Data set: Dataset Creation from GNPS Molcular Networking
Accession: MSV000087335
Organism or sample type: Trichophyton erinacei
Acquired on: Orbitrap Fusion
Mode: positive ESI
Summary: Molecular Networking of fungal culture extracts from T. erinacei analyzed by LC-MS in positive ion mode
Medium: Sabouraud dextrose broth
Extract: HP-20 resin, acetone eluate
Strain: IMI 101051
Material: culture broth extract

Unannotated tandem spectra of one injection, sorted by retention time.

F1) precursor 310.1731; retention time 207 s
mass/charge | Intensity
:--- | :---
120.138 | 97
132.045 | 38
166.138 | 245
178.077 | 108
264.152 | 273
265.186 | 46
282.163 | 137
283.099 | 25
292.114 | 999
293.077 | 164

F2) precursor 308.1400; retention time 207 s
mass/charge | Intensity
:--- | :---
260.930 | 261
262.101 | 465
263.134 | 339
263.919 | 280
265.078 | 382
266.078 | 320
280.136 | 970
281.051 | 570
290.062 | 892
291.012 | 999

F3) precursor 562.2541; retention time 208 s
mass/charge | Intensity
:--- | :---
238.134 | 27
297.201 | 18
406.282 | 48
434.177 | 96
435.218 | 32
491.245 | 999
492.216 | 279
534.310 | 485
535.288 | 119
544.200 | 22

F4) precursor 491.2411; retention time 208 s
mass/charge | Intensity
:--- | :---
210.158 | 105
238.137 | 291
254.053 | 87
406.219 | 408
407.216 | 60
434.232 | 999
435.223 | 328
447.194 | 48
463.174 | 420
464.238 | 111

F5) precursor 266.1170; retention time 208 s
mass/charge | Intensity
:--- | :---
105.055 | 267
122.071 | 56
134.086 | 474
146.116 | 76
220.178 | 40
237.173 | 70
238.164 | 99
247.105 | 40
248.114 | 999
249.029 | 138

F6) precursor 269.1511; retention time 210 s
mass/charge | Intensity
:--- | :---
96.978 | 23
115.078 | 522
127.049 | 254
154.979 | 550
155.923 | 32
172.136 | 43
182.122 | 17
212.121 | 92
251.118 | 999
251.983 | 122

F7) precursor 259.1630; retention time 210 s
mass/charge | Intensity
:--- | :---
84.103 | 95
112.114 | 48
120.133 | 197
130.081 | 141
157.052 | 46
175.085 | 206
203.089 | 331
214.167 | 51
231.181 | 999
232.161 | 67

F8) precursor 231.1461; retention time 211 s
mass/charge | Intensity
:--- | :---
84.093 | 224
112.108 | 485
120.068 | 461
130.083 | 91
175.122 | 43
186.145 | 999
187.130 | 106
203.144 | 251
204.104 | 41
214.112 | 221

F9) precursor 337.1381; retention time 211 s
mass/charge | Intensity
:--- | :---
128.081 | 87
196.096 | 195
210.174 | 75
211.234 | 383
308.122 | 98
309.152 | 999
310.144 | 148
318.156 | 165
319.135 | 271
320.081 | 74

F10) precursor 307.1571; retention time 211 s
mass/charge | Intensity
:--- | :---
164.181 | 965
168.094 | 67
193.139 | 77
194.127 | 832
210.104 | 999
239.145 | 116
251.041 | 122
261.232 | 410
289.133 | 124
290.115 | 89

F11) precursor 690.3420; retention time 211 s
mass/charge | Intensity
:--- | :---
406.202 | 75
434.207 | 188
491.251 | 295
492.258 | 98
534.249 | 82
562.303 | 632
563.261 | 166
633.271 | 999
634.326 | 325
662.365 | 176

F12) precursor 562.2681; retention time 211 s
mass/charge | Intensity
:--- | :---
406.259 | 19
434.227 | 55
435.259 | 22
490.426 | 17
491.246 | 999
492.301 | 310
493.472 | 10
506.397 | 10
534.271 | 286
535.274 | 96

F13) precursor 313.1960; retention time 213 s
mass/charge | Intensity
:--- | :---
185.095 | 19
200.099 | 111
211.173 | 12
228.063 | 12
242.113 | 211
268.177 | 74
270.135 | 51
285.182 | 999
286.159 | 42
296.236 | 12

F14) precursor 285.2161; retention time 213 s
mass/charge | Intensity
:--- | :---
172.105 | 56
183.118 | 86
197.138 | 147
200.123 | 76
211.166 | 999
212.079 | 90
214.087 | 54
242.097 | 38
268.188 | 459
269.100 | 49

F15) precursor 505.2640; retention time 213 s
mass/charge | Intensity
:--- | :---
220.110 | 51
238.102 | 94
268.147 | 40
420.269 | 363
421.237 | 74
448.235 | 999
449.232 | 271
477.250 | 334
478.295 | 90
487.203 | 70

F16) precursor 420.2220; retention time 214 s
mass/charge | Intensity
:--- | :---
183.176 | 795
210.207 | 109
220.046 | 106
238.116 | 999
239.106 | 132
307.199 | 149
335.166 | 693
336.080 | 133
392.225 | 991
393.309 | 252

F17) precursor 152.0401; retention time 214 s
mass/charge | Intensity
:--- | :---
96.088 | 11
107.047 | 12
109.087 | 49
109.985 | 40
121.085 | 16
123.096 | 68
124.107 | 148
134.122 | 999

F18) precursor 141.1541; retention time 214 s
mass/charge | Intensity
:--- | :---
67.893 | 32
70.033 | 474
86.049 | 110
95.022 | 33
96.101 | 946
98.027 | 140
113.130 | 999
114.077 | 179
123.058 | 149
124.046 | 301

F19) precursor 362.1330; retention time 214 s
mass/charge | Intensity
:--- | :---
220.092 | 472
234.158 | 724
236.170 | 468
265.071 | 155
315.245 | 158
318.245 | 195
334.151 | 254
343.147 | 473
344.115 | 999
345.113 | 476

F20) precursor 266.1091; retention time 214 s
mass/charge | Intensity
:--- | :---
70.054 | 177
169.112 | 107
183.083 | 839
209.177 | 174
221.000 | 78
237.112 | 288
238.127 | 999
239.115 | 107
248.071 | 120
248.976 | 136

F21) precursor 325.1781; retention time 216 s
mass/charge | Intensity
:--- | :---
169.160 | 242
197.096 | 100
226.094 | 154
250.156 | 212
251.145 | 27
254.160 | 144
255.095 | 20
297.225 | 999
298.143 | 153
307.236 | 25

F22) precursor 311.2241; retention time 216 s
mass/charge | Intensity
:--- | :---
115.126 | 123
183.224 | 748
184.177 | 31
197.184 | 112
198.139 | 32
224.988 | 18
226.103 | 999
226.980 | 41
240.242 | 34
294.185 | 25

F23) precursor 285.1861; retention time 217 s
mass/charge | Intensity
:--- | :---
183.151 | 129
184.096 | 16
197.212 | 20
200.033 | 63
211.165 | 999
212.163 | 100
214.188 | 63
267.197 | 45
268.164 | 142
269.100 | 21

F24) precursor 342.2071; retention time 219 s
mass/charge | Intensity
:--- | :---
146.075 | 60
169.099 | 105
197.113 | 218
229.056 | 59
257.181 | 298
268.199 | 514
299.097 | 93
324.232 | 167
325.129 | 999
326.068 | 68

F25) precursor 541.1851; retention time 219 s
mass/charge | Intensity
:--- | :---
270.187 | 111
382.102 | 122
475.136 | 116
497.170 | 181
504.323 | 173
505.210 | 440
512.143 | 125
522.221 | 999
523.185 | 883
524.193 | 364

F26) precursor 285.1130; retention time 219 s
mass/charge | Intensity
:--- | :---
115.069 | 999
116.034 | 31
171.073 | 130
172.091 | 76
173.055 | 15
183.079 | 18
257.070 | 14
268.111 | 109
269.001 | 17

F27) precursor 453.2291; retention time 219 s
mass/charge | Intensity
:--- | :---
282.160 | 201
284.078 | 113
339.160 | 99
354.112 | 91
382.277 | 112
424.286 | 94
425.237 | 374
426.214 | 999
435.209 | 460
436.073 | 144

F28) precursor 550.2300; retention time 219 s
mass/charge | Intensity
:--- | :---
267.224 | 457
413.146 | 235
435.285 | 274
436.157 | 572
437.260 | 180
513.199 | 200
523.298 | 402
531.295 | 360
532.225 | 991
533.219 | 999

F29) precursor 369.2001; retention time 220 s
mass/charge | Intensity
:--- | :---
183.219 | 33
238.132 | 222
239.193 | 25
256.075 | 31
324.125 | 23
325.138 | 43
341.207 | 999
342.102 | 76
351.184 | 222
352.202 | 37

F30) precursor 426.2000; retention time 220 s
mass/charge | Intensity
:--- | :---
238.071 | 990
294.088 | 135
381.017 | 141
383.201 | 200
397.236 | 135
398.231 | 265
402.423 | 184
407.201 | 345
408.258 | 999
409.276 | 391

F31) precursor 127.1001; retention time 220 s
mass/charge | Intensity
:--- | :---
58.011 | 39
70.083 | 589
82.064 | 999
84.996 | 57
98.069 | 283

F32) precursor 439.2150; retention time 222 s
mass/charge | Intensity
:--- | :---
295.122 | 117
295.929 | 16
373.188 | 597
374.146 | 76
403.181 | 47
420.328 | 30
421.194 | 999
422.165 | 83

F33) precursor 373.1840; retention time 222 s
mass/charge | Intensity
:--- | :---
141.134 | 42
164.111 | 341
187.038 | 63
210.075 | 200
214.136 | 145
250.076 | 43
260.009 | 620
260.908 | 124
327.184 | 999
328.146 | 187

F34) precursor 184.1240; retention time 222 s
mass/charge | Intensity
:--- | :---
100.110 | 277
112.090 | 274
124.141 | 74
140.085 | 999
142.050 | 852
143.046 | 38
155.196 | 18
156.108 | 149
166.017 | 107
166.975 | 15

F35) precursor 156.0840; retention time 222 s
mass/charge | Intensity
:--- | :---
69.961 | 137
84.006 | 133
96.122 | 343
98.027 | 462
99.104 | 350
100.055 | 399
111.955 | 273
125.998 | 389
127.064 | 392
138.050 | 999

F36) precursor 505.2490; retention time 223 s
mass/charge | Intensity
:--- | :---
420.294 | 398
438.194 | 213
448.256 | 999
449.331 | 230
468.194 | 154
469.134 | 158
477.211 | 425
486.213 | 376
487.117 | 452
488.175 | 155

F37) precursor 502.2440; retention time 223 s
mass/charge | Intensity
:--- | :---
371.112 | 78
388.026 | 94
436.248 | 999
454.152 | 89
456.306 | 77
466.207 | 463
467.177 | 94
475.181 | 135
484.176 | 565
485.107 | 300

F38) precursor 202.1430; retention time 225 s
mass/charge | Intensity
:--- | :---
98.011 | 77
100.025 | 43
116.033 | 251
124.105 | 66
142.055 | 130
156.112 | 37
166.072 | 48
174.165 | 212
184.121 | 999
185.046 | 32

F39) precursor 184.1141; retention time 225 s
mass/charge | Intensity
:--- | :---
85.025 | 30
86.060 | 129
95.107 | 58
113.091 | 31
124.094 | 480
142.016 | 999
142.978 | 43
156.019 | 159
166.074 | 393
167.010 | 44

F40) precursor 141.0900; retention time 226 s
mass/charge | Intensity
:--- | :---
70.078 | 549
83.960 | 30
96.025 | 999
98.050 | 139
112.072 | 66
113.058 | 857
113.906 | 45
122.033 | 26
123.090 | 77
124.104 | 157

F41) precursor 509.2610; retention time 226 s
mass/charge | Intensity
:--- | :---
396.188 | 300
435.319 | 177
440.262 | 188
465.176 | 235
466.084 | 221
473.210 | 236
481.178 | 570
490.149 | 523
491.190 | 999
492.242 | 829

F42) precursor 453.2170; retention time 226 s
mass/charge | Intensity
:--- | :---
254.136 | 94
351.152 | 104
382.209 | 79
408.274 | 156
424.219 | 363
425.195 | 493
426.159 | 143
434.277 | 944
435.185 | 999
436.234 | 237

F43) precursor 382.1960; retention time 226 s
mass/charge | Intensity
:--- | :---
172.094 | 103
226.053 | 74
240.007 | 57
280.156 | 50
336.225 | 85
337.227 | 60
354.184 | 999
355.142 | 323
364.160 | 831
365.093 | 246

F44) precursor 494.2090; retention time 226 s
mass/charge | Intensity
:--- | :---
379.107 | 133
424.221 | 190
428.198 | 191
449.178 | 136
457.108 | 134
465.183 | 261
466.239 | 356
475.241 | 538
476.253 | 999
477.168 | 383

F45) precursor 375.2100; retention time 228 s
mass/charge | Intensity
:--- | :---
210.131 | 17
231.164 | 132
309.212 | 999
310.129 | 78
339.168 | 105
340.065 | 19
356.207 | 52
357.216 | 926
358.126 | 58

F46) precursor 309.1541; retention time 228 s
mass/charge | Intensity
:--- | :---
127.104 | 68
150.076 | 952
151.089 | 83
164.107 | 177
196.068 | 116
210.134 | 930
211.087 | 72
263.154 | 999
264.218 | 168
291.209 | 36

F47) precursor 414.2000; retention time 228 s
mass/charge | Intensity
:--- | :---
171.129 | 61
188.945 | 39
226.193 | 168
244.092 | 154
286.142 | 999
287.080 | 96
300.102 | 505
301.176 | 98
339.080 | 86
396.191 | 91

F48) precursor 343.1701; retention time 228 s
mass/charge | Intensity
:--- | :---
127.020 | 202
155.069 | 679
156.048 | 66
189.085 | 999
268.072 | 327
268.954 | 21
274.217 | 15
286.211 | 39
325.024 | 20
326.058 | 59

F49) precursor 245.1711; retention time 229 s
mass/charge | Intensity
:--- | :---
98.103 | 54
120.130 | 41
172.156 | 25
175.124 | 28
199.134 | 16
200.101 | 54
203.094 | 17
216.254 | 166
217.166 | 999
218.136 | 133

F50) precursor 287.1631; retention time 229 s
mass/charge | Intensity
:--- | :---
138.110 | 160
216.199 | 133
217.144 | 70
244.140 | 999
245.141 | 704
246.155 | 91
259.153 | 239
260.154 | 49
270.115 | 171
271.022 | 38

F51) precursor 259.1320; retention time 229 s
mass/charge | Intensity
:--- | :---
112.078 | 490
120.123 | 221
140.163 | 229
175.157 | 269
203.112 | 329
215.017 | 187
216.202 | 642
217.009 | 150
231.251 | 999
242.101 | 660

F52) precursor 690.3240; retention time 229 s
mass/charge | Intensity
:--- | :---
406.246 | 72
434.205 | 165
491.223 | 266
492.188 | 71
534.255 | 82
562.238 | 599
563.259 | 165
633.281 | 999
634.263 | 266
662.282 | 211

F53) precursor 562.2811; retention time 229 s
mass/charge | Intensity
:--- | :---
325.130 | 10
406.268 | 23
434.179 | 68
435.214 | 32
491.269 | 999
492.284 | 324
493.348 | 15
534.265 | 332
535.262 | 111
544.238 | 18

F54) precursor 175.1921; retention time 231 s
mass/charge | Intensity
:--- | :---
94.056 | 245
132.090 | 121
134.143 | 100
146.100 | 83
147.144 | 79
148.106 | 553
149.090 | 78
158.082 | 999
159.036 | 112
160.075 | 171

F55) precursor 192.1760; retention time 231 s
mass/charge | Intensity
:--- | :---
95.978 | 59
123.146 | 999
146.082 | 197
147.944 | 82
149.087 | 199
162.147 | 26
163.102 | 71
164.003 | 190
165.091 | 71
175.154 | 471

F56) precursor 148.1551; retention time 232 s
mass/charge | Intensity
:--- | :---
66.971 | 172
81.983 | 127
94.051 | 926
107.997 | 79
119.090 | 675
120.068 | 999
129.019 | 84
131.052 | 977
133.152 | 961
142.972 | 236

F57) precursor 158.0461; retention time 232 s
mass/charge | Intensity
:--- | :---
117.112 | 266
127.155 | 50
129.139 | 93
130.075 | 322
131.136 | 183
140.125 | 101
141.059 | 91
142.162 | 50
143.058 | 999
144.128 | 50

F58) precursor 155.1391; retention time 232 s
mass/charge | Intensity
:--- | :---
57.894 | 538
69.999 | 777
98.043 | 660
109.148 | 517
110.123 | 163
112.086 | 170
113.072 | 153
126.114 | 192
137.129 | 484
138.122 | 999

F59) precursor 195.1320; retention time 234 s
mass/charge | Intensity
:--- | :---
123.145 | 29
135.099 | 285
136.074 | 25
147.057 | 44
149.124 | 263
151.069 | 85
159.011 | 46
167.139 | 30
177.096 | 999
178.067 | 93

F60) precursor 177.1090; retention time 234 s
mass/charge | Intensity
:--- | :---
121.128 | 24
123.105 | 17
135.081 | 388
136.158 | 35
147.109 | 160
148.082 | 78
149.064 | 999
150.058 | 68
159.088 | 163
160.081 | 21
